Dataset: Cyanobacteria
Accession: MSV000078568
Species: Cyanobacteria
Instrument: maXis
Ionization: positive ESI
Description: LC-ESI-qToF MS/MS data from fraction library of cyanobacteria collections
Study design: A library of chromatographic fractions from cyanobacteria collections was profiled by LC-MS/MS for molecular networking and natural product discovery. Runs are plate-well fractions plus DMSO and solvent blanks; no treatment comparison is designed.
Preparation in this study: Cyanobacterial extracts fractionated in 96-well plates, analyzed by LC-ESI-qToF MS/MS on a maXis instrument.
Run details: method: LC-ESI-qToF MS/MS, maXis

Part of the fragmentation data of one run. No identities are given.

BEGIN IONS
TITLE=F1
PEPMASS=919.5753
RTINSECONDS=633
919.5640 100
917.6361 82
226.9496 43
563.2577 22
622.2784 21
477.2588 19
857.6234 19
351.1009 18
604.2527 18
518.2305 17
492.2480 17
158.9646 16
507.2635 16
536.2330 15
745.4886 15
915.6766 15
362.9487 14
513.4671 14
604.2943 14
853.4486 14
805.4780 13
438.1681 13
END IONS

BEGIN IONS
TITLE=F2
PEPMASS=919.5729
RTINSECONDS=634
917.6321 100
226.9521 54
591.2584 25
519.2694 23
578.2953 22
604.2551 17
492.2523 16
851.4647 16
535.2263 15
781.5457 15
504.2376 15
651.2909 14
745.4777 14
333.0946 14
563.2711 13
622.2692 13
902.5507 13
158.9673 13
518.2330 13
477.2698 12
493.2370 12
431.9255 11
END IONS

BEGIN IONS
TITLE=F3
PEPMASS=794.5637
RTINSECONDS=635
790.5534 100
791.5485 74
792.5439 57
279.0875 31
681.4181 31
731.5264 29
497.3027 23
207.0990 19
682.4335 17
226.9506 17
233.0752 17
618.4091 16
789.5556 13
313.2723 13
144.1022 12
465.7014 12
512.2888 12
126.0222 12
389.8642 12
535.3530 12
298.0948 12
592.8181 12
END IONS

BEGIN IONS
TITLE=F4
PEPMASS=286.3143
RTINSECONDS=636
284.2948 100
198.7903 10
153.0085 9
159.8360 8
230.8590 8
268.2960 7
150.0538 7
135.0782 7
123.9749 7
161.1294 7
207.1287 7
258.7523 7
242.0038 7
217.9242 6
284.1285 6
284.2460 6
111.1211 6
194.2037 6
242.1215 6
245.8832 6
103.0733 6
109.9494 6
END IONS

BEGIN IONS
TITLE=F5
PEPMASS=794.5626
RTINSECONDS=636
791.5336 100
790.5552 73
792.5307 46
730.5405 19
497.3127 17
511.2855 16
279.0918 15
226.9554 15
681.4283 14
618.4082 14
235.1013 13
280.0876 13
617.4088 11
207.0999 11
674.4781 11
251.0874 11
362.9294 11
514.3967 11
731.5327 11
331.0989 10
791.4525 10
183.0739 10
END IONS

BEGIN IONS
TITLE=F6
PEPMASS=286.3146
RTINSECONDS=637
284.2933 100
242.8002 17
242.9211 16
216.9220 15
240.8719 15
220.9195 13
100.0129 13
220.9935 13
263.8775 13
184.8908 12
END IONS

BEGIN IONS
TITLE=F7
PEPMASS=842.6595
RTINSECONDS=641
842.6481 100
279.0873 91
226.9508 68
785.5893 63
673.4542 58
158.9606 40
733.4843 39
827.4935 32
235.0981 31
566.8935 30
734.4720 29
840.6430 24
409.2159 22
189.0926 22
449.2043 22
617.4677 21
674.4540 21
207.0655 19
732.8185 19
163.0931 19
463.1139 19
840.4999 19
END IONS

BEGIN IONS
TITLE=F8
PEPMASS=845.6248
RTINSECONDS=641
279.0841 100
842.6488 95
843.6054 93
733.4759 60
297.0972 55
827.4923 53
843.6474 45
217.0870 42
762.6107 42
785.5806 38
233.0816 34
730.5278 34
280.0886 31
362.9241 31
773.5829 28
226.9504 27
617.4690 27
200.8688 26
674.4648 26
786.5948 26
261.0716 25
787.5720 25
END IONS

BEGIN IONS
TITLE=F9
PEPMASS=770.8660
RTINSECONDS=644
226.9519 100
158.9651 18
465.2935 16
590.4894 14
430.9191 14
354.1690 13
498.8998 12
634.8752 12
566.8871 12
768.6509 10
534.2345 10
217.0804 9
767.6967 9
519.3633 9
353.1644 9
475.2200 9
257.1641 9
195.0092 9
766.5081 9
161.1397 8
313.2846 8
689.4946 8
END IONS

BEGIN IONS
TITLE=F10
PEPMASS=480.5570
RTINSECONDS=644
480.5507 100
256.3030 5
478.1791 4
195.0842 4
229.2653 4
254.2678 3
226.9538 3
282.3102 3
109.9725 3
276.9320 3
284.1993 3
357.7415 3
465.2762 3
228.2629 3
343.0783 3
415.2667 3
113.1297 3
209.1504 3
312.3640 3
478.5497 2
END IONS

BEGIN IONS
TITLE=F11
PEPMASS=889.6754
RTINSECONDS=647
887.6535 100
889.6713 28
362.9285 22
775.5257 18
158.9587 18
831.5646 17
552.2817 16
885.6161 15
621.7322 13
534.2831 12
777.5452 12
885.4468 12
226.9485 11
243.9329 11
780.5295 11
566.8859 11
611.4134 11
819.3107 11
494.5842 10
690.5062 10
734.0681 10
773.6721 10
END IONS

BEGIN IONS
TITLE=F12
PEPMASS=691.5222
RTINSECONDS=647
689.4947 100
579.3904 34
577.3679 27
465.2414 18
578.3670 15
226.9482 11
580.3815 11
353.1169 10
467.2462 9
158.9680 9
284.8174 8
466.2286 8
556.7518 7
420.8908 7
417.2798 6
468.2587 6
488.8651 6
187.8494 6
369.6853 6
352.7030 6
334.1488 6
268.9644 6
END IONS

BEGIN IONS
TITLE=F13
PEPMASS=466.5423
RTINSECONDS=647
352.7964 100
226.9508 84
464.3748 65
159.0510 64
158.9664 56
114.1266 54
314.3433 54
214.2610 47
264.9387 47
265.9471 47
307.2976 47
327.9493 47
391.2522 47
437.4806 45
242.2793 44
246.9671 44
329.2445 44
464.5130 42
230.9827 41
END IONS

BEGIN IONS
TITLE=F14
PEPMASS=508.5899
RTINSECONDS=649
256.3016 100
226.9513 96
506.5220 91
306.9009 87
200.8754 83
435.3572 76
506.5625 76
158.1273 67
268.2964 67
198.2214 64
322.8522 64
441.3075 64
95.0854 63
158.9568 63
397.3116 63
445.8135 63
404.4285 60
125.0923 59
376.8858 59
324.8974 55
506.0911 55
448.8612 52
END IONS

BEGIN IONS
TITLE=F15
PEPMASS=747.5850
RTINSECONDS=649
709.3795 100
710.3790 54
711.3759 28
745.5569 26
226.9531 19
635.4412 17
494.5583 16
158.9618 16
693.3727 14
633.4303 14
430.9016 13
362.9251 11
636.4493 11
123.1146 11
472.9018 11
270.8453 11
444.4404 11
681.8390 10
427.3382 10
188.0655 9
280.8842 9
659.1231 9
END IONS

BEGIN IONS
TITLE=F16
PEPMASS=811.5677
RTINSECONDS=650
301.1636 100
497.4294 77
569.4670 72
373.2013 71
385.2794 43
374.2055 41
793.7310 32
570.4693 32
201.0875 31
457.3182 28
415.2532 26
809.7274 26
486.3533 25
185.0894 24
639.5599 23
314.3595 22
386.2840 22
794.7416 22
807.7300 22
499.3707 22
429.2746 21
498.4381 21
END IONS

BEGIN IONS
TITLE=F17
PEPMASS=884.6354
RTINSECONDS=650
227.0084 100
328.2356 80
824.8043 73
392.2603 63
712.6389 62
882.7205 58
881.7419 53
374.2561 52
495.6797 51
811.7248 46
713.6627 45
775.7316 45
583.4047 43
331.2535 41
600.4926 39
772.6898 39
453.3842 37
813.7679 37
881.6934 37
159.0092 36
662.2969 36
812.7583 36
END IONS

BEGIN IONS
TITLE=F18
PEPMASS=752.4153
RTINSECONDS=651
709.5529 100
711.5492 61
710.5539 56
712.5521 26
693.5141 17
448.0259 14
748.7631 14
713.5615 12
653.5103 11
681.6184 10
412.9332 10
660.0909 9
735.6522 9
324.1730 9
458.9492 9
419.3039 9
749.6853 9
343.1801 9
431.3811 9
561.4984 9
630.5226 8
363.0056 8
END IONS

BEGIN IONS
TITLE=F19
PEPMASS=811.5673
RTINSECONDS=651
373.2011 100
227.0060 97
497.4225 92
301.1649 90
570.4750 87
595.5667 80
569.4635 69
809.7300 68
415.2617 59
639.5642 51
156.0763 51
385.2738 51
443.3002 49
181.0892 48
363.0137 48
146.1466 47
302.1662 46
457.3082 46
611.5164 46
200.9973 45
583.4821 45
315.1830 45
END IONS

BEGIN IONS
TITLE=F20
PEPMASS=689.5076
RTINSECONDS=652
577.5085 100
465.3584 75
578.5125 72
580.5379 69
579.5270 59
686.5959 31
447.3444 27
468.3773 27
466.3694 26
227.0039 24
467.3754 20
533.5335 20
578.3031 17
575.3406 17
504.4399 16
407.8640 16
467.7019 15
185.0549 15
241.1283 15
550.5242 15
641.8533 15
355.2160 14
END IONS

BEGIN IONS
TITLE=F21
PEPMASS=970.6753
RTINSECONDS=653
226.9498 100
912.6602 69
430.9116 56
910.6304 54
911.6404 48
770.8631 47
913.6682 38
373.1812 33
372.1716 32
362.9211 29
494.5620 29
910.7121 29
914.6611 28
259.1043 27
446.2619 25
921.4587 25
242.2574 24
331.1648 24
148.9189 23
344.1878 23
233.0775 22
354.1674 22
END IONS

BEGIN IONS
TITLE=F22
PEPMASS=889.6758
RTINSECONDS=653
887.6553 100
885.6283 63
886.6249 46
455.3152 21
663.4068 19
825.5861 17
495.5721 17
430.9153 16
826.5986 15
775.5319 14
158.9644 12
318.8725 12
779.2962 11
254.1624 11
309.0619 11
499.9014 11
565.2810 11
886.4190 11
587.7207 10
374.1636 10
662.4726 10
843.8347 10
END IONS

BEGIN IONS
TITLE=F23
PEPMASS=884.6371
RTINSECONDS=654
374.1560 100
881.5029 94
346.1721 42
226.9492 36
824.5928 35
455.3085 34
776.5193 32
825.6089 30
882.4929 30
775.5264 27
375.1612 27
774.5319 27
268.9510 26
583.2471 25
435.1810 25
393.1814 24
300.1555 23
713.4777 22
392.1657 21
772.4997 21
328.1537 20
882.6179 20
END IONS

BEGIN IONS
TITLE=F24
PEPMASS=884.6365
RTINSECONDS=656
374.1587 100
881.5144 86
824.5902 70
882.5045 67
226.9535 65
712.4748 60
713.4820 42
812.5645 41
392.1728 40
775.5295 39
455.3178 38
772.5016 36
302.1706 34
825.5955 32
388.8465 31
774.5026 28
445.2470 26
626.2520 26
641.4971 26
393.1677 25
284.1604 25
328.1541 25
END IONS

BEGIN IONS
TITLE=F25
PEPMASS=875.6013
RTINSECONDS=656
323.1105 100
872.6234 79
873.6312 62
259.0959 54
226.9514 48
815.5677 45
841.4991 44
305.0990 41
811.5620 39
631.4988 37
277.1047 37
313.2714 37
616.4979 35
703.4406 34
715.3711 34
615.4878 34
341.1153 28
316.1490 27
681.4203 27
521.3302 27
833.5415 27
249.0011 25
END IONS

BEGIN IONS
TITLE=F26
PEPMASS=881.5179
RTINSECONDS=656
681.4109 100
811.5577 85
226.9489 60
879.4825 58
812.5604 56
374.1572 50
328.1587 49
824.6002 49
625.2582 47
712.4686 46
583.2498 42
356.1493 39
877.5943 39
834.5395 37
375.1586 32
878.5809 32
263.0824 31
488.2242 30
284.1651 30
579.3266 29
299.0631 29
324.1170 28
END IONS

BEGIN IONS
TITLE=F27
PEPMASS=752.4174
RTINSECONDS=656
709.3784 100
710.3796 58
711.3782 55
712.3812 31
430.9197 18
749.6284 13
596.9630 13
494.5642 12
268.9448 12
315.1235 11
750.5080 11
352.1462 11
442.8629 11
632.4532 11
749.5109 10
395.1948 10
631.4202 10
709.2340 10
750.5858 10
158.9613 10
331.2735 10
484.0495 10
END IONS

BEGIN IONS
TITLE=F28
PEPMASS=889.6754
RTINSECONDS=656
887.6584 100
886.6271 53
885.6169 42
226.9522 18
362.9269 12
775.5192 12
455.3079 11
446.2578 11
374.1668 9
831.5767 9
646.5859 9
887.7767 8
821.5811 8
494.5638 8
341.1852 8
498.9028 8
827.6348 8
829.5544 7
123.1076 7
615.3178 7
801.3519 7
395.1790 6
END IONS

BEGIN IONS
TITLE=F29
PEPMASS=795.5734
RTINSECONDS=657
791.5603 100
793.5394 62
497.3093 61
226.9532 51
792.5638 50
279.0853 37
297.0944 34
280.0817 26
498.3060 26
282.1025 24
320.8647 24
352.9015 23
209.1099 22
252.8708 22
158.9638 21
592.8263 18
607.2927 17
281.0838 17
539.3196 16
634.5128 16
243.1352 15
618.4476 15
END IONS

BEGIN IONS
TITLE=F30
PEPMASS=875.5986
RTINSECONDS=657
323.1099 100
815.5566 77
873.6370 77
305.0988 74
811.5489 72
615.4874 51
226.9496 51
872.6167 46
287.0893 45
842.5093 45
259.0992 43
681.4210 43
841.5050 42
231.0998 41
817.5828 40
857.5150 39
555.3140 35
833.5187 34
245.0841 34
816.5632 33
377.2716 31
519.3657 30
END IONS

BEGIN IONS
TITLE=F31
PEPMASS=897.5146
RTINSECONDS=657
583.2469 100
270.9847 76
655.2733 73
641.2687 62
343.0995 60
795.3966 57
755.3632 55
895.4779 49
286.9802 48
459.0574 40
743.3575 39
471.1241 38
226.9541 36
313.7370 34
683.2926 33
147.1184 33
387.0327 33
299.0814 32
362.9266 32
625.2394 32
684.3294 32
768.3543 32
END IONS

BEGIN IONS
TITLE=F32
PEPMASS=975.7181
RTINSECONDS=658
973.6866 100
971.6669 45
351.1065 26
226.9487 25
972.6620 20
430.9172 18
362.9292 16
158.9665 13
801.5513 11
913.6627 11
935.6149 11
494.5676 10
911.6351 10
498.8917 10
157.0502 9
566.8896 9
811.5547 9
700.4224 8
289.1187 8
497.5730 8
702.8615 8
839.8110 8
END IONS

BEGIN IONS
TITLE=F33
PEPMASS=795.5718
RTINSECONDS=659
791.5513 100
497.3053 58
793.5443 37
792.5588 36
731.5464 28
618.4069 27
279.0852 24
499.3179 24
709.3572 22
215.0717 22
680.4312 20
313.2768 19
732.5389 18
494.5636 17
592.8251 17
320.8687 16
498.3040 16
260.0536 15
746.8666 15
337.2814 15
539.3190 15
540.3226 15
END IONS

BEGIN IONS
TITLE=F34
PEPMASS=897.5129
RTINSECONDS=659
583.2416 100
767.3549 89
226.9491 84
768.3602 83
270.9812 76
655.2693 71
879.4727 71
459.0606 56
286.9739 47
242.9985 43
669.2883 42
795.3967 42
387.0277 39
853.4814 35
456.8351 35
683.2958 35
471.1298 31
880.5036 30
563.2318 30
333.0065 28
796.4582 28
881.4866 28
END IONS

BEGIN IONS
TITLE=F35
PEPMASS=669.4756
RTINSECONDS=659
226.9517 100
362.9243 65
430.9160 42
158.9646 41
431.9079 31
116.0718 26
666.4413 26
351.2953 25
611.7933 25
647.4165 25
373.0682 24
488.3900 23
436.2993 23
437.2102 23
667.5099 23
242.9209 22
506.5675 22
508.6032 22
650.5753 22
396.2085 22
448.2657 22
498.9025 22
END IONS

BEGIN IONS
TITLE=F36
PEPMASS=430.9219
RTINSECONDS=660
226.9489 100
158.9632 22
429.3139 14
227.9482 12
320.8537 11
294.9328 10
205.1171 8
362.9255 8
116.9914 8
229.9586 8
428.7414 8
315.1097 7
428.3129 7
184.8878 6
235.0234 6
226.1176 6
429.2697 5
END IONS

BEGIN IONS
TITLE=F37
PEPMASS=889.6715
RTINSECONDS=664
887.6558 100
885.6228 69
886.6299 62
551.2729 13
374.1607 12
226.9480 12
825.6039 11
455.3069 10
775.6002 10
362.9195 10
430.9138 10
775.5313 10
827.6190 10
713.4955 9
826.5947 9
600.3510 9
494.5807 8
480.5663 8
725.8369 8
603.3646 7
760.3999 7
616.8004 7
END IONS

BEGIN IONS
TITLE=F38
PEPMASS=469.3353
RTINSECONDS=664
467.5390 100
466.5325 95
467.3075 22
336.9193 18
242.2791 14
329.1665 13
269.1928 12
456.3414 12
339.9143 11
467.8198 11
236.1290 11
427.2216 10
436.4902 10
272.0872 10
311.2947 10
352.8087 10
466.8170 10
145.8895 10
284.8196 10
466.0651 10
452.4383 9
216.1031 9
END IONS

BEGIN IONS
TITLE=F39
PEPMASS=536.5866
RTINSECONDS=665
469.3325 100
284.2556 94
470.3242 86
422.7739 77
534.5624 77
534.8080 74
151.1136 70
286.3062 68
471.0669 68
533.7867 67
226.9541 65
456.3291 65
419.2700 64
533.3358 64
534.5994 64
198.8741 61
226.2461 59
280.1799 59
284.2890 59
534.4445 59
298.9054 58
319.8114 58
END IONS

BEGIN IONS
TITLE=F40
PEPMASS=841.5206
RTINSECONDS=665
279.0859 100
226.9495 58
785.5950 35
733.4697 31
233.0783 29
297.0940 25
261.0747 17
786.5822 14
621.3559 13
430.9077 13
205.0883 12
251.0877 12
235.0920 12
841.5110 11
561.3248 10
615.4825 10
839.4989 10
634.8764 10
770.8420 10
234.0851 10
839.5831 9
730.5068 9
END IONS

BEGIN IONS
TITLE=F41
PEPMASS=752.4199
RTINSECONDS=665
709.3792 100
711.3769 65
710.3797 54
712.3787 29
128.0812 13
749.5761 12
750.5189 11
431.1427 10
653.3159 10
474.3902 10
430.9128 10
225.0741 9
362.9201 9
238.2593 9
325.1905 9
613.4381 9
715.3911 9
715.4937 9
750.6782 9
341.0049 9
494.5645 8
694.5029 8
END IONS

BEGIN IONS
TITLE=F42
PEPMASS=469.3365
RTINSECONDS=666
466.5352 100
467.5373 75
467.2913 17
466.8213 15
465.8672 13
467.7162 12
371.2478 12
254.2891 11
129.9938 11
356.3075 10
335.8423 10
339.0120 10
465.4892 10
200.9501 10
303.8322 10
339.3382 10
240.2602 9
466.4905 9
226.9535 9
404.3509 9
316.0602 9
264.9278 8
END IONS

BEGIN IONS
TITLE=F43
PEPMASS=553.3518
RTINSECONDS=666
497.2790 100
498.2800 36
442.2267 6
441.2224 6
282.3107 6
550.6224 5
551.3641 5
499.2856 4
END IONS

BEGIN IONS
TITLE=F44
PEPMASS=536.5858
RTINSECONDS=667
469.3252 100
533.3267 95
284.2890 94
470.3305 86
270.3171 64
533.4554 63
285.3403 61
462.2657 61
532.4721 61
414.9084 57
534.5743 56
268.3019 55
213.9346 54
226.9569 54
122.1377 53
188.9747 53
338.3454 53
523.5815 51
285.2831 47
400.8446 47
477.8163 47
534.3467 47
END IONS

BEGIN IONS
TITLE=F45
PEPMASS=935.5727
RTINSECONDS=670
494.5639 100
503.2391 48
495.5684 37
702.8613 26
693.2866 20
226.9510 20
634.8662 16
932.6547 15
933.6410 14
305.0977 13
374.1679 13
362.9332 13
505.2561 13
931.6954 13
346.1634 12
328.1493 11
566.8813 11
504.2386 11
828.5718 11
871.6245 10
498.8996 10
397.0797 10
END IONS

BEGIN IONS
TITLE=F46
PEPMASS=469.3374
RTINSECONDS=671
466.5330 100
467.5350 70
467.2966 12
329.1699 11
290.3513 11
200.8662 10
462.0306 10
242.2852 9
300.9424 9
466.3066 8
467.3291 8
336.9266 8
369.2565 8
466.8193 8
243.2496 8
321.0013 8
328.2663 8
146.0771 8
208.1637 8
352.8052 8
226.9471 7
358.4409 7
END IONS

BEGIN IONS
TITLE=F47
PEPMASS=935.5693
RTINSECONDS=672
494.5649 100
226.9514 41
503.2418 38
504.2468 30
693.2905 19
606.2821 13
374.1634 13
607.2546 12
880.6660 12
495.5663 9
563.2526 8
608.2610 8
933.6695 8
626.2791 8
932.6569 8
469.3276 8
547.2393 7
505.2310 7
388.8484 7
191.0819 7
931.6658 7
634.8602 6
END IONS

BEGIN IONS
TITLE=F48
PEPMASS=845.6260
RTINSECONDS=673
279.0863 100
297.0960 38
785.5895 22
261.0783 18
233.0807 18
786.5919 14
733.4827 14
673.4669 14
280.0890 12
734.4964 11
251.0905 9
215.0683 9
298.0988 8
417.2977 7
787.6070 7
207.0932 6
674.4547 6
226.9505 5
235.0968 5
561.3437 5
189.0925 5
491.2253 5
END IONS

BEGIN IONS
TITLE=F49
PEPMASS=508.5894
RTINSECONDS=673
469.3276 100
470.3333 27
506.5620 9
372.1657 8
256.2954 7
254.2770 6
315.1770 6
471.3244 6
373.1954 5
469.0310 5
467.3170 5
494.5499 5
325.2126 5
351.9226 5
505.3189 5
209.0092 4
242.2831 4
256.2612 4
281.1339 4
505.8246 4
260.8633 4
362.9320 4
END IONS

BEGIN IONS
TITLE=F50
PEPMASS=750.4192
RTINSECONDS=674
709.3801 100
711.3790 66
710.3833 38
712.3786 27
747.5698 18
746.5521 15
693.3442 14
635.4434 14
713.3848 11
653.2997 10
226.9565 10
629.4994 8
242.9273 8
695.9104 8
475.9355 8
709.4713 8
747.8369 8
338.1631 7
489.9620 7
495.5666 7
523.3641 7
305.1659 7
END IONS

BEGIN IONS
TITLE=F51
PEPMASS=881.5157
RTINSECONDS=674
881.5027 100
879.4856 93
824.5983 84
374.1584 65
438.5054 49
772.4955 40
825.6004 38
583.2536 36
712.4781 30
629.4095 23
584.2687 21
282.1426 20
256.1699 19
826.6362 19
878.5687 18
302.1722 17
371.1681 17
310.1465 17
226.9496 16
878.6715 15
600.3501 15
469.3328 15
END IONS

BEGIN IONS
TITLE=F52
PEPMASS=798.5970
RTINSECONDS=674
796.5521 100
795.5597 92
226.9542 90
686.4588 82
498.8970 72
687.4546 66
430.9076 60
294.9346 49
794.5565 44
456.8355 43
634.8627 43
794.6345 39
294.1387 38
631.4134 38
531.9086 37
123.1122 35
469.3264 34
389.8506 33
743.5367 33
388.8510 31
597.4064 31
217.0994 30
END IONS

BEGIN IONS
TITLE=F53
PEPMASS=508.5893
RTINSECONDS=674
469.3293 100
470.3338 24
471.3348 7
506.5725 7
412.4520 5
309.1987 5
378.2373 5
468.9143 5
251.9148 4
502.2854 4
277.1435 4
256.2975 4
329.1797 4
506.2586 4
169.2038 4
228.9546 4
END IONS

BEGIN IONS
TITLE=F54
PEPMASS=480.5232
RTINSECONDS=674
228.2336 100
256.2657 98
258.2754 45
425.9025 38
178.1444 38
326.3943 35
236.0466 33
272.8365 32
317.7295 32
228.9426 31
415.0713 31
441.3525 31
326.8022 31
432.2803 31
230.0823 30
275.0766 30
382.4059 30
478.7878 29
257.2605 27
284.2928 27
228.2715 25
425.9641 25
END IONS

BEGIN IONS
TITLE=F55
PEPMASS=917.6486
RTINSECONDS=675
469.3275 100
470.3303 29
351.1011 15
745.4891 14
293.1690 14
914.6662 13
352.1069 9
915.6658 9
857.6076 8
805.5123 7
261.1139 7
333.0975 7
846.6267 7
858.6090 7
789.5423 6
563.2486 6
466.5297 6
563.2895 6
533.4562 5
226.9494 5
438.4943 5
845.6265 5
END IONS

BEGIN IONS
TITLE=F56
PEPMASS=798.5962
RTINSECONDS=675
798.5873 100
226.9508 25
686.4560 23
794.5668 18
430.9116 17
362.9293 16
796.5688 14
795.5463 13
687.4650 12
498.8961 12
444.2003 11
574.3369 11
123.0392 11
530.8576 9
320.8747 9
566.8861 9
133.0801 9
260.1499 9
279.3313 9
133.0640 8
351.1462 8
352.8078 8
END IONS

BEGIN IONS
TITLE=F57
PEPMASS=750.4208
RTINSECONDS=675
709.3778 100
710.3817 66
711.3803 37
712.3776 21
747.5696 17
746.8485 14
748.5761 13
226.9551 13
694.3542 12
746.5531 11
748.8014 11
693.3459 9
523.3192 9
711.0334 9
614.5566 9
306.1789 8
683.0489 8
615.5330 8
257.1157 8
625.9238 8
439.2727 7
649.4845 7
END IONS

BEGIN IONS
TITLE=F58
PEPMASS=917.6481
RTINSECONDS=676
469.3254 100
470.3289 31
914.6591 17
351.1084 13
915.6678 12
857.6048 10
913.6432 9
226.9473 9
846.6132 9
578.2858 8
391.2797 8
858.6141 8
675.3647 7
333.0929 7
703.5009 7
471.3317 7
311.1109 6
305.0949 6
294.9402 6
633.3441 6
352.1107 6
563.2618 6
END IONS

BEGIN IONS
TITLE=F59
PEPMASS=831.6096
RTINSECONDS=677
719.4674 100
720.4760 65
607.3358 45
721.4763 32
226.9463 23
185.1309 17
362.9060 17
608.3342 16
590.3347 16
591.3301 16
342.1223 16
97.1002 15
167.2104 15
292.9576 15
799.9980 15
828.7870 15
391.2706 14
237.0743 14
509.5760 14
608.6363 14
743.5504 14
827.5576 14
END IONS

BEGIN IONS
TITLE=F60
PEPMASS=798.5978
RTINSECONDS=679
686.4609 100
574.3336 63
687.4559 48
388.8465 46
688.4772 44
795.5784 39
796.5554 38
226.9505 32
158.9610 31
362.9269 31
321.8619 30
575.3427 29
498.9015 29
347.0190 28
557.3368 28
195.0128 27
150.0929 26
351.1428 25
462.1814 25
599.3588 25
125.0209 24
705.4567 24
END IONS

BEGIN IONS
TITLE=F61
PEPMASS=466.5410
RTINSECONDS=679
466.5364 100
226.9469 18
329.1764 14
228.9579 13
158.9591 11
270.3178 10
310.2253 10
324.2838 10
214.2177 9
288.6825 9
464.4980 9
352.8007 9
258.0007 8
401.2682 8
407.1502 8
433.3366 8
284.8101 8
437.3772 8
464.2374 8
464.7050 8
327.3230 8
464.3146 7
END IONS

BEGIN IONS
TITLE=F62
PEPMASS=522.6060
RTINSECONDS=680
520.7083 100
519.7090 50
184.9347 44
457.1123 43
506.6685 41
185.0223 41
424.7253 41
183.1911 39
331.9271 39
386.3040 39
507.6861 39
148.1554 37
227.0116 37
223.1622 34
280.1750 34
375.7475 34
410.7753 34
475.9251 34
484.4305 34
519.4684 34
483.1739 33
519.8677 33
END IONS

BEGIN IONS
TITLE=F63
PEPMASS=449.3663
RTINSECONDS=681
244.0000 100
149.0623 94
227.0039 82
77.0829 69
325.8626 68
242.9792 61
259.0746 58
382.3878 53
350.8997 52
406.0608 52
310.9846 51
336.9323 48
337.3233 48
378.3565 48
254.0943 47
261.8631 47
447.4416 47
447.3988 42
159.0040 40
385.2705 38
END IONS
